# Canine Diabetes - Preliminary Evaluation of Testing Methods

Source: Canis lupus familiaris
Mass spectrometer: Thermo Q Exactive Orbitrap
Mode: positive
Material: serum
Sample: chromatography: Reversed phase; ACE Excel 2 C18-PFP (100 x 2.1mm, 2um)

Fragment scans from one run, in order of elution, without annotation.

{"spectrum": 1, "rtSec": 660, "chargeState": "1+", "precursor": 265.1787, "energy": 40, "peaks": [[196.385,999],[194.034,935],[73.512,925],[71.408,913],[189.327,835],[63.734,819],[224.651,813]]}

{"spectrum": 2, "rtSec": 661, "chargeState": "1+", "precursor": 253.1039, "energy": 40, "peaks": [[94.538,999],[92.077,840],[175.323,828],[89.680,818],[212.502,812],[119.679,774],[184.661,766],[96.122,719],[63.543,704]]}

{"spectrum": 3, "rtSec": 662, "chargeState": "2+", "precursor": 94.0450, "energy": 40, "peaks": [[71.029,999],[80.034,495],[59.521,151],[68.526,139],[82.537,118],[71.530,116],[80.535,76],[72.028,71],[100.024,45],[81.033,40],[62.024,35],[50.516,31],[118.035,28],[89.040,20]]}

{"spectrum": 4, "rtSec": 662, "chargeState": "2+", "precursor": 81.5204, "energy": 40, "peaks": [[54.034,999],[56.965,361],[76.515,248],[109.875,225],[85.213,220],[142.908,218]]}

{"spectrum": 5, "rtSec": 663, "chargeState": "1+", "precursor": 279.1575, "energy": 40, "peaks": [[204.115,999],[211.191,936],[96.004,927],[232.255,915],[184.098,888]]}

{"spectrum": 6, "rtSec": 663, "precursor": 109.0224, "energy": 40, "peaks": [[87.004,999],[96.009,260],[86.006,91],[74.998,73],[77.999,55],[84.003,55],[72.937,50],[71.940,27],[90.948,25]]}

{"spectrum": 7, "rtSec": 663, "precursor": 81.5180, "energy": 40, "peaks": [[54.034,999],[56.965,585]]}

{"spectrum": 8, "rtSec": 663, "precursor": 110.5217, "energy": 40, "peaks": [[87.004,999],[97.010,532],[88.004,282],[96.009,280],[72.937,55],[56.965,55],[74.998,48],[106.015,42],[92.082,25],[80.104,21]]}

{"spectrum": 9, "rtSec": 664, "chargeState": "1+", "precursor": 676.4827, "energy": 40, "peaks": [[59.049,999],[101.060,964],[89.060,744],[295.746,536],[306.758,484],[208.880,453],[257.146,447]]}

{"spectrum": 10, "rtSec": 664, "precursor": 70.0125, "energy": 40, "peaks": [[69.045,999],[70.065,129],[70.029,76],[70.048,67],[70.040,42]]}

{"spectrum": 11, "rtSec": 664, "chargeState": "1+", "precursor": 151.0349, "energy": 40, "peaks": [[97.010,999],[88.004,949],[115.964,285],[133.975,201],[106.015,187],[87.004,166],[105.003,135],[116.972,86],[100.024,86],[118.035,78],[68.952,60],[128.020,55],[146.029,47],[67.054,46],[123.014,37],[82.064,36],[78.998,35],[81.070,35]]}

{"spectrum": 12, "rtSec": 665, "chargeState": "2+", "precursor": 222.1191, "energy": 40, "peaks": [[225.042,999],[396.542,847],[291.215,815],[151.406,800],[70.394,736],[55.889,728],[110.238,725],[116.542,717],[85.414,694],[111.892,679]]}
